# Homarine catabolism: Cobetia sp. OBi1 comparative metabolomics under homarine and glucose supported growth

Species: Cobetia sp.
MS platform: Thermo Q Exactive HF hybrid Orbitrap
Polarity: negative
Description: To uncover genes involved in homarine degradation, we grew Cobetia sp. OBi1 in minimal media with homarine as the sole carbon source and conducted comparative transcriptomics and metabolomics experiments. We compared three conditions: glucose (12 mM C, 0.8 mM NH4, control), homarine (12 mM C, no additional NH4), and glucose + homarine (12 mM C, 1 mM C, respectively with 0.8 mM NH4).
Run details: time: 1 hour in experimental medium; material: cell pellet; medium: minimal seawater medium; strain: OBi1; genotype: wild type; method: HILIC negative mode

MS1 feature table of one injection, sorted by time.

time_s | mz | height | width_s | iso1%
260 | 123.008 | 3.0e4 | 17 | -
261 | 61.115 | 1.4e5 | 10 | -
261 | 313.931 | 1.3e5 | 29 | -
261 | 135.097 | 9.1e4 | 9 | -
261 | 212.133 | 7.7e4 | 15 | -
261 | 211.277 | 6.1e4 | 5 | -
262 | 118.040 | 2.6e5 | 4 | -
262 | 171.067 | 2.6e5 | 5 | -
262 | 131.035 | 2.5e5 | 4 | -
262 | 157.051 | 2.5e5 | 4 | -
262 | 121.051 | 2.3e5 | 4 | -
262 | 159.067 | 2.2e5 | 4 | -
262 | 148.051 | 2.1e5 | 4 | -
262 | 90.009 | 2.1e5 | 5 | -
262 | 147.067 | 2.0e5 | 4 | -
262 | 163.062 | 1.9e5 | 4 | -
262 | 150.066 | 1.6e5 | 5 | -
262 | 186.078 | 1.6e5 | 6 | -
262 | 136.051 | 1.5e5 | 14 | -
262 | 96.056 | 1.5e5 | 4 | -
262 | 62.984 | 1.4e5 | 19 | -
262 | 122.035 | 1.4e5 | 8 | -
262 | 177.078 | 1.4e5 | 5 | -
262 | 110.035 | 1.4e5 | 22 | -
262 | 173.083 | 1.3e5 | 5 | -
262 | 172.062 | 1.3e5 | 6 | -
262 | 146.071 | 1.2e5 | 9 | -
262 | 93.008 | 1.2e5 | 5 | -
262 | 189.077 | 1.2e5 | 7 | -
262 | 144.056 | 1.1e5 | 7 | -
262 | 198.078 | 1.1e5 | 6 | -
262 | 124.983 | 1.1e5 | 13 | -
262 | 108.056 | 1.1e5 | 4 | -
262 | 116.024 | 9.5e4 | 7 | -
262 | 135.067 | 8.7e4 | 17 | -
262 | 215.837 | 8.4e4 | 17 | -
262 | 184.062 | 7.8e4 | 5 | -
262 | 187.062 | 7.8e4 | 6 | -
262 | 185.083 | 7.3e4 | 8 | -
262 | 161.082 | 7.2e4 | 9 | -
262 | 149.046 | 7.0e4 | 9 | -
262 | 119.060 | 6.4e4 | 16 | -
262 | 158.016 | 6.2e4 | 20 | -
262 | 162.078 | 5.5e4 | 7 | -
262 | 173.046 | 5.4e4 | 5 | -
262 | 217.836 | 5.0e4 | 22 | -
262 | 316.739 | 4.7e4 | 10 | -
262 | 215.068 | 4.4e4 | 38 | -
262 | 394.002 | 4.4e4 | 14 | -
262 | 257.936 | 4.2e4 | 9 | -
262 | 281.100 | 4.1e4 | 12 | -
262 | 126.055 | 3.6e4 | 47 | -
263 | 212.018 | 7.9e4 | 44 | -
263 | 91.039 | 3.8e4 | 10 | -
263 | 265.157 | 3.7e4 | 76 | -
263 | 161.913 | 3.5e4 | 10 | -
265 | 107.024 | 1.1e5 | 21 | -
265 | 108.019 | 9.1e4 | 8 | -
265 | 209.949 | 5.0e4 | 14 | -
265 | 98.035 | 3.7e4 | 6 | -
265 | 135.030 | 3.6e4 | 18 | -
265 | 95.984 | 3.5e4 | 12 | -
265 | 261.096 | 1.6e5 | 36 | -
265 | 76.987 | 1.3e5 | 5 | -
265 | 273.076 | 9.1e4 | 23 | -
267 | 63.991 | 2.6e5 | 21 | -
268 | 164.035 | 4.4e4 | 7 | -
269 | 227.141 | 6.2e4 | 33 | -
269 | 125.899 | 4.0e4 | 7 | -
269 | 170.996 | 3.5e4 | 9 | -
269 | 123.993 | 3.1e4 | 13 | -
270 | 180.090 | 2.6e5 | 32 | -
270 | 178.081 | 2.2e5 | 36 | -
270 | 330.089 | 1.5e5 | 21 | -
270 | 267.093 | 1.3e5 | 26 | -
270 | 351.067 | 6.4e4 | 13 | -
270 | 237.950 | 3.7e4 | 21 | -
271 | 61.115 | 1.5e5 | 13 | -
271 | 212.132 | 6.4e4 | 78 | -
271 | 272.883 | 4.1e4 | 9 | -
271 | 94.997 | 3.7e4 | 96 | -
272 | 145.051 | 2.1e5 | 4 | -
272 | 133.051 | 1.8e5 | 5 | -
272 | 118.040 | 1.7e5 | 5 | -
272 | 121.051 | 1.7e5 | 6 | -
272 | 148.051 | 1.2e5 | 5 | -
273 | 111.023 | 7.0e4 | 17 | -
274 | 61.027 | 5.0e4 | 9 | -
275 | 181.096 | 6.5e4 | 15 | -
276 | 135.097 | 1.8e5 | 21 | 19
277 | 312.095 | 2.5e5 | 30 | -
277 | 533.186 | 1.9e5 | 21 | -
277 | 350.072 | 9.5e4 | 26 | -
277 | 157.011 | 6.5e4 | 35 | -
278 | 257.240 | 3.5e4 | 13 | -
278 | 281.100 | 3.0e4 | 12 | -
279 | 134.075 | 3.9e4 | 21 | -
280 | 293.057 | 6.0e4 | 31 | -
280 | 477.177 | 5.2e4 | 30 | -
281 | 138.034 | 1.9e5 | 28 | -
281 | 538.171 | 1.2e5 | 20 | -
281 | 317.080 | 9.2e4 | 28 | -
281 | 111.023 | 6.7e4 | 9 | -
281 | 93.017 | 3.7e4 | 16 | -
281 | 143.070 | 3.4e4 | 5 | -
282 | 132.056 | 2.4e5 | 10 | -
282 | 107.043 | 1.4e5 | 10 | -
282 | 288.072 | 1.4e5 | 30 | -
283 | 145.051 | 1.6e5 | 10 | -
284 | 61.004 | 4.9e4 | 12 | -
285 | 236.953 | 3.2e4 | 9 | -
286 | 61.002 | 1.4e5 | 5 | -
286 | 404.034 | 7.8e4 | 22 | -
286 | 94.962 | 3.8e4 | 84 | -
286 | 312.172 | 3.0e4 | 10 | -
287 | 121.051 | 2.7e5 | 4 | -
287 | 133.051 | 2.4e5 | 8 | -
287 | 105.045 | 2.3e5 | 5 | -
287 | 218.103 | 2.2e5 | 64 | -
287 | 130.040 | 2.2e5 | 10 | -
287 | 118.040 | 2.1e5 | 5 | -
287 | 148.051 | 2.0e5 | 9 | -
287 | 131.035 | 1.9e5 | 6 | -
287 | 90.009 | 1.9e5 | 5 | -
287 | 136.051 | 1.8e5 | 15 | -
287 | 163.062 | 1.8e5 | 8 | -
287 | 157.051 | 1.6e5 | 5 | -
287 | 147.067 | 1.6e5 | 10 | -
287 | 135.097 | 1.4e5 | 14 | -
287 | 96.056 | 1.4e5 | 4 | -
287 | 186.078 | 1.4e5 | 8 | -
287 | 173.083 | 1.3e5 | 5 | -
287 | 93.008 | 1.3e5 | 6 | -
287 | 177.078 | 1.1e5 | 17 | -
287 | 175.062 | 1.1e5 | 10 | -
287 | 107.024 | 1.1e5 | 7 | -
287 | 146.071 | 9.3e4 | 13 | -
287 | 138.066 | 8.9e4 | 9 | -
287 | 161.082 | 8.7e4 | 8 | -
287 | 144.056 | 8.3e4 | 18 | -
287 | 135.067 | 8.2e4 | 10 | -
287 | 108.056 | 8.1e4 | 17 | -
287 | 89.013 | 7.8e4 | 22 | -
287 | 202.073 | 7.4e4 | 12 | -
287 | 189.077 | 7.4e4 | 12 | -
287 | 162.078 | 6.5e4 | 15 | -
287 | 61.005 | 5.6e4 | 15 | -
287 | 184.062 | 5.4e4 | 9 | -
287 | 61.009 | 5.3e4 | 12 | -
287 | 225.089 | 4.9e4 | 9 | -
287 | 164.035 | 4.1e4 | 29 | -
287 | 148.070 | 3.2e4 | 24 | -
288 | 197.042 | 2.7e5 | 25 | -
288 | 171.067 | 1.3e5 | 10 | -
288 | 111.023 | 4.4e4 | 8 | -
288 | 248.582 | 4.1e4 | 10 | -
288 | 212.878 | 3.5e4 | 8 | -
288 | 355.057 | 3.4e4 | 12 | -
288 | 158.046 | 3.1e4 | 9 | -
289 | 76.987 | 1.6e5 | 7 | -
289 | 61.998 | 1.2e5 | 35 | -
289 | 94.029 | 1.0e5 | 28 | -
289 | 302.066 | 6.6e4 | 20 | -
289 | 220.998 | 6.5e4 | 22 | -
289 | 67.029 | 6.4e4 | 35 | -
289 | 231.044 | 6.0e4 | 53 | -
289 | 534.189 | 5.0e4 | 17 | -
289 | 115.014 | 3.8e4 | 25 | -
289 | 103.020 | 3.0e4 | 43 | -
290 | 68.013 | 1.8e5 | 7 | -
290 | 227.137 | 5.5e4 | 35 | -
290 | 137.035 | 5.7e4 | 18 | -
291 | 61.017 | 1.8e5 | 11 | -
291 | 149.076 | 1.0e5 | 43 | -
291 | 147.044 | 7.3e4 | 18 | -
291 | 409.019 | 3.2e4 | 13 | -
292 | 143.071 | 3.1e4 | 9 | -
293 | 74.990 | 3.3e4 | 6 | -
294 | 448.041 | 4.8e4 | 22 | -
294 | 338.037 | 4.0e4 | 16 | -
294 | 198.954 | 3.6e4 | 39 | -
295 | 133.040 | 4.1e4 | 11 | -
295 | 171.102 | 4.0e4 | 17 | -
296 | 135.944 | 1.3e5 | 64 | -
297 | 120.056 | 2.3e5 | 5 | -
297 | 107.043 | 2.1e5 | 7 | -
297 | 130.040 | 1.6e5 | 5 | -
297 | 133.051 | 1.4e5 | 5 | -
297 | 150.066 | 1.4e5 | 6 | -
297 | 131.035 | 1.1e5 | 6 | -
297 | 119.060 | 4.6e4 | 9 | -
297 | 107.037 | 3.6e4 | 15 | -
298 | 111.055 | 1.9e5 | 5 | -
298 | 110.035 | 1.6e5 | 8 | -
298 | 122.035 | 1.4e5 | 4 | -
298 | 66.009 | 1.2e5 | 4 | -
298 | 65.997 | 1.1e5 | 8 | -
298 | 76.987 | 1.0e5 | 4 | -
298 | 138.066 | 9.2e4 | 6 | -
298 | 69.008 | 5.3e4 | 14 | -
298 | 104.024 | 4.8e4 | 7 | -
298 | 200.094 | 4.4e4 | 6 | -
298 | 135.055 | 3.7e4 | 14 | -
298 | 474.287 | 3.6e4 | 10 | -
298 | 437.087 | 3.5e4 | 8 | -
299 | 103.058 | 3.6e4 | 39 | -
299 | 112.039 | 3.2e4 | 12 | -
300 | 94.997 | 3.7e4 | 40 | -
300 | 185.056 | 3.3e4 | 19 | -
301 | 255.099 | 8.8e4 | 25 | -
302 | 61.003 | 1.4e5 | 5 | -
302 | 172.121 | 6.3e4 | 27 | -
302 | 61.027 | 5.8e4 | 21 | -
303 | 141.000 | 1.3e5 | 23 | -
305 | 208.934 | 5.1e4 | 41 | -
305 | 93.017 | 3.5e4 | 55 | -
305 | 285.271 | 3.2e4 | 14 | -
306 | 108.056 | 6.0e4 | 14 | -
306 | 149.046 | 4.6e4 | 5 | -
306 | 172.062 | 4.1e4 | 8 | -
306 | 89.013 | 4.1e4 | 8 | -
307 | 131.035 | 7.8e4 | 5 | -
307 | 185.082 | 3.5e4 | 5 | -
308 | 61.116 | 1.5e5 | 12 | -
311 | 310.902 | 1.0e5 | 31 | -
311 | 292.892 | 5.9e4 | 35 | -
311 | 185.056 | 3.4e4 | 18 | -
312 | 232.924 | 1.4e5 | 37 | -
313 | 95.983 | 9.4e4 | 34 | -
315 | 120.056 | 2.7e5 | 6 | -
315 | 145.051 | 2.0e5 | 6 | -
315 | 121.051 | 1.8e5 | 6 | -
315 | 130.040 | 1.8e5 | 5 | -
315 | 133.051 | 1.8e5 | 6 | -
315 | 105.045 | 1.8e5 | 6 | -
315 | 157.051 | 1.4e5 | 5 | -
315 | 171.067 | 1.3e5 | 5 | -
315 | 131.035 | 1.3e5 | 7 | -
315 | 147.067 | 1.0e5 | 6 | -
315 | 159.067 | 1.0e5 | 5 | -
315 | 186.078 | 9.2e4 | 5 | -
315 | 198.078 | 7.6e4 | 7 | -
315 | 144.056 | 7.1e4 | 11 | -
315 | 89.013 | 6.2e4 | 11 | -
315 | 119.060 | 5.6e4 | 10 | -
315 | 133.040 | 3.8e4 | 13 | -
315 | 159.011 | 3.2e4 | 14 | -
316 | 214.080 | 1.9e5 | 54 | -
316 | 194.939 | 1.3e5 | 42 | -
316 | 150.066 | 1.1e5 | 6 | -
316 | 93.020 | 4.3e4 | 22 | -
316 | 68.024 | 4.2e4 | 16 | -
316 | 334.027 | 4.1e4 | 24 | -
316 | 164.082 | 3.2e4 | 11 | -
316 | 170.027 | 3.2e4 | 17 | -
316 | 187.062 | 3.0e4 | 4 | -
317 | 76.987 | 1.4e5 | 5 | -
317 | 90.009 | 6.9e4 | 9 | -
317 | 97.998 | 6.0e4 | 15 | -
317 | 272.883 | 5.0e4 | 22 | -
317 | 292.192 | 4.3e4 | 64 | -
318 | 336.899 | 5.9e4 | 33 | -
318 | 116.024 | 5.4e4 | 12 | -
318 | 269.249 | 3.5e4 | 20 | -
318 | 474.286 | 3.4e4 | 40 | -
318 | 138.030 | 3.0e4 | 9 | -
319 | 174.954 | 9.2e4 | 40 | -
319 | 158.016 | 3.0e4 | 8 | -
320 | 88.039 | 8.9e4 | 51 | -
320 | 258.921 | 5.3e4 | 40 | -
320 | 101.034 | 3.0e4 | 32 | -
321 | 163.062 | 2.0e5 | 7 | -
321 | 141.000 | 1.8e5 | 166 | -
321 | 118.040 | 1.7e5 | 7 | -
321 | 130.040 | 1.7e5 | 7 | -
321 | 149.046 | 8.3e4 | 11 | -
321 | 184.062 | 5.0e4 | 9 | -
321 | 174.078 | 4.6e4 | 10 | -
321 | 200.094 | 4.5e4 | 11 | -
321 | 227.132 | 4.3e4 | 7 | -
321 | 202.073 | 4.3e4 | 12 | -
321 | 94.963 | 4.1e4 | 11 | -
321 | 190.073 | 4.0e4 | 20 | -
321 | 84.027 | 3.6e4 | 8 | -
321 | 204.088 | 3.3e4 | 11 | -
321 | 146.097 | 3.0e4 | 53 | -
322 | 95.975 | 1.1e5 | 74 | -
322 | 130.050 | 9.8e4 | 44 | -
322 | 112.039 | 3.6e4 | 12 | -
324 | 145.051 | 2.7e5 | 6 | -
324 | 107.043 | 2.2e5 | 8 | -
324 | 68.013 | 2.1e5 | 7 | -
324 | 82.029 | 2.0e5 | 8 | -
324 | 81.045 | 2.0e5 | 7 | -
324 | 136.051 | 1.9e5 | 6 | -
324 | 110.035 | 1.9e5 | 7 | -
324 | 122.035 | 1.5e5 | 7 | -
324 | 105.045 | 1.4e5 | 5 | -
324 | 124.051 | 1.3e5 | 12 | -
324 | 95.024 | 1.3e5 | 12 | -
324 | 97.040 | 1.3e5 | 8 | -
324 | 107.024 | 1.0e5 | 12 | -
324 | 65.997 | 1.0e5 | 4 | -
324 | 138.066 | 1.0e5 | 7 | -
324 | 159.067 | 8.9e4 | 7 | -
324 | 108.019 | 6.9e4 | 5 | -
324 | 84.019 | 6.4e4 | 8 | -
324 | 76.003 | 5.6e4 | 9 | -
324 | 127.050 | 4.6e4 | 20 | -
324 | 211.277 | 3.7e4 | 19 | -
324 | 133.059 | 3.4e4 | 6 | -
324 | 98.035 | 3.1e4 | 9 | -
325 | 61.017 | 1.2e5 | 10 | -
325 | 179.056 | 4.3e4 | 19 | -
326 | 125.899 | 5.1e4 | 57 | -
326 | 227.135 | 4.2e4 | 12 | -
326 | 61.115 | 1.2e5 | 23 | -
326 | 212.877 | 4.2e4 | 49 | -
328 | 157.086 | 3.4e4 | 20 | -
328 | 158.016 | 3.1e4 | 41 | -
330 | 212.017 | 5.4e4 | 35 | -
330 | 143.070 | 3.4e4 | 42 | -
332 | 76.987 | 1.6e5 | 9 | -
333 | 258.081 | 3.3e4 | 7 | -
334 | 105.045 | 2.5e5 | 8 | -
334 | 133.051 | 2.5e5 | 5 | -
334 | 121.051 | 2.3e5 | 6 | -
334 | 131.035 | 2.3e5 | 5 | -
334 | 136.051 | 2.2e5 | 4 | -
334 | 163.062 | 2.0e5 | 8 | -
334 | 123.055 | 2.0e5 | 9 | -
334 | 118.040 | 2.0e5 | 6 | -
334 | 159.067 | 2.0e5 | 4 | -
334 | 148.051 | 1.8e5 | 6 | -
334 | 171.067 | 1.7e5 | 6 | -
334 | 147.067 | 1.7e5 | 5 | -
334 | 157.051 | 1.6e5 | 5 | -
334 | 122.035 | 1.6e5 | 7 | -
334 | 150.066 | 1.6e5 | 5 | -
334 | 90.009 | 1.6e5 | 6 | -
334 | 186.078 | 1.5e5 | 5 | -
334 | 93.008 | 1.3e5 | 8 | -
334 | 175.062 | 1.2e5 | 5 | -
334 | 177.077 | 1.2e5 | 6 | -
334 | 108.056 | 1.2e5 | 5 | -
334 | 144.056 | 1.1e5 | 4 | -
334 | 135.067 | 1.0e5 | 5 | -
334 | 108.019 | 1.0e5 | 9 | -
334 | 61.998 | 9.9e4 | 29 | -
334 | 162.067 | 9.1e4 | 7 | -
334 | 198.078 | 9.0e4 | 4 | -
334 | 116.024 | 8.8e4 | 6 | -
334 | 173.083 | 8.5e4 | 7 | -
334 | 172.062 | 8.5e4 | 5 | -
334 | 189.078 | 8.4e4 | 5 | -
334 | 121.040 | 8.2e4 | 9 | -
334 | 161.082 | 8.0e4 | 5 | -
334 | 146.071 | 7.9e4 | 5 | -
334 | 162.078 | 6.6e4 | 5 | -
334 | 119.060 | 6.5e4 | 6 | -
334 | 135.055 | 5.6e4 | 8 | -
334 | 173.046 | 4.8e4 | 6 | -
334 | 119.024 | 4.2e4 | 13 | -
336 | 89.013 | 6.2e4 | 8 | -
338 | 404.131 | 5.4e4 | 10 | -
339 | 91.039 | 2.5e5 | 22 | -
340 | 61.027 | 5.5e4 | 26 | -
341 | 140.062 | 5.0e4 | 25 | -
342 | 243.018 | 3.6e4 | 18 | -
342 | 140.985 | 1.4e5 | 52 | -
344 | 61.004 | 4.5e4 | 8 | -
344 | 171.102 | 3.1e4 | 41 | -
345 | 134.071 | 8.6e4 | 4 | -
345 | 69.008 | 8.4e4 | 10 | -
345 | 200.094 | 4.0e4 | 8 | -
347 | 95.984 | 4.0e4 | 6 | -
347 | 109.941 | 3.0e4 | 53 | -
348 | 190.073 | 4.1e4 | 6 | -
349 | 61.027 | 5.7e4 | 16 | -
349 | 68.024 | 3.0e4 | 5 | -
350 | 145.051 | 2.9e5 | 9 | -
350 | 116.933 | 2.5e5 | 258 | -
350 | 112.022 | 2.4e5 | 30 | -
350 | 130.040 | 2.0e5 | 8 | -
350 | 163.062 | 1.9e5 | 9 | -
350 | 133.051 | 1.8e5 | 9 | -
350 | 131.035 | 1.7e5 | 8 | -
350 | 99.019 | 1.5e5 | 5 | -
350 | 90.009 | 1.4e5 | 9 | -
350 | 171.067 | 1.4e5 | 8 | -
350 | 107.024 | 1.3e5 | 5 | -
350 | 93.008 | 1.3e5 | 6 | -
350 | 122.035 | 1.2e5 | 4 | -
350 | 108.019 | 9.6e4 | 4 | -
350 | 65.997 | 7.7e4 | 13 | -
350 | 89.013 | 6.6e4 | 8 | -
350 | 152.034 | 6.3e4 | 31 | -
350 | 184.062 | 5.2e4 | 13 | -
350 | 107.037 | 4.9e4 | 12 | -
350 | 135.055 | 3.9e4 | 24 | -
